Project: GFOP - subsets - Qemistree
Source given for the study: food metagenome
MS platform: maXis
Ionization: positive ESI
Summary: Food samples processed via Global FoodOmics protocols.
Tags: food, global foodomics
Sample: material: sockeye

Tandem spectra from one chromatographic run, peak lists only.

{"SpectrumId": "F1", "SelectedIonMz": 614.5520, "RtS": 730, "x": [611.8860,614.5472], "ab": [4.5,100.0]}

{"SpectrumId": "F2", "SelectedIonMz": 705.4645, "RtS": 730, "x": [394.2439,423.2683,533.3260,640.5681,641.4981,649.4113,690.4677,690.7996,705.4614], "ab": [3.2,4.2,2.9,2.9,4.0,3.3,5.4,2.9,100.0]}

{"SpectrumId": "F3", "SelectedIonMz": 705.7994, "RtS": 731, "x": [200.1266,365.2175,423.2697,452.2905,452.7824,475.2884,533.3310,539.3455,591.3688,690.1293,690.4569,690.7548,705.7992], "ab": [2.9,4.2,2.9,6.3,4.5,4.2,3.6,4.1,3.3,5.1,6.1,2.9,100.0]}

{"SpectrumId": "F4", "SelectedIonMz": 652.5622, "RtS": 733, "x": [337.1057,338.1101,649.5154,652.5652], "ab": [13.7,3.0,4.1,100.0]}

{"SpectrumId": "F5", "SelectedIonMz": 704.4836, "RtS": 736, "x": [453.7872,475.2874,533.3239], "ab": [69.1,80.0,100.0]}

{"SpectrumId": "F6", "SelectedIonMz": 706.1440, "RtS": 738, "x": [438.2901,452.2829,481.3077,505.3401,706.1447], "ab": [6.0,4.9,5.7,5.4,100.0]}

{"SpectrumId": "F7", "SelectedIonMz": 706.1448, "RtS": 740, "x": [394.2502,394.7361,663.4507,706.1450], "ab": [5.4,5.1,4.5,100.0]}

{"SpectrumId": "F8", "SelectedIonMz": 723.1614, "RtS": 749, "x": [417.2479,423.2653,464.5223,475.2849,481.3074,539.3566,568.3721,685.4423,709.4800,710.1450], "ab": [64.2,64.6,65.6,37.7,37.7,49.8,41.4,35.4,100.0,51.6]}

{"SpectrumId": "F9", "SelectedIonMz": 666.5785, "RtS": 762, "x": [311.2964,666.5809], "ab": [1.5,100.0]}

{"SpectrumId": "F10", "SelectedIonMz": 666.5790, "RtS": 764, "x": [135.0035,226.9541,663.4511,666.5800], "ab": [1.0,0.7,0.9,100.0]}

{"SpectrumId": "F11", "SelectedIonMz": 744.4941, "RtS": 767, "x": [464.5154,475.2923,725.4994,728.8252,729.5047,744.4951], "ab": [6.4,6.8,7.6,5.8,9.4,100.0]}

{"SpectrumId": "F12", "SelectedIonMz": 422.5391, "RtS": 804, "x": [98.9746,112.9916,131.0000,149.0127,167.0221,331.9446,333.9453,393.9749], "ab": [14.9,11.6,100.0,58.7,11.9,14.6,10.4,12.7]}

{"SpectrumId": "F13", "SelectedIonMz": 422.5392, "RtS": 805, "x": [130.9781,131.0009,149.0123,167.0193,413.9720], "ab": [15.8,91.9,100.0,19.2,13.8]}

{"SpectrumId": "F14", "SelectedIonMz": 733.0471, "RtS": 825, "x": [112.9898,131.0033,149.0144,377.0153,622.0308,623.0274,640.9897,644.0200], "ab": [10.1,33.1,26.0,52.1,100.0,15.2,16.0,46.0]}

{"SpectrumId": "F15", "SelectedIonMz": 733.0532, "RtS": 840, "x": [131.0031,149.0154,167.0212,377.0218,386.0232,622.0255,623.0316,644.0113], "ab": [11.1,19.8,9.4,39.4,13.2,100.0,12.4,52.0]}

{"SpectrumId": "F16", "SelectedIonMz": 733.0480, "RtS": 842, "x": [115.0365,131.0019,149.0111,167.0253,316.7760,377.0190,602.0181,622.0259,623.0308,644.0121], "ab": [14.6,41.9,36.0,11.0,11.3,41.1,10.9,100.0,24.6,61.0]}
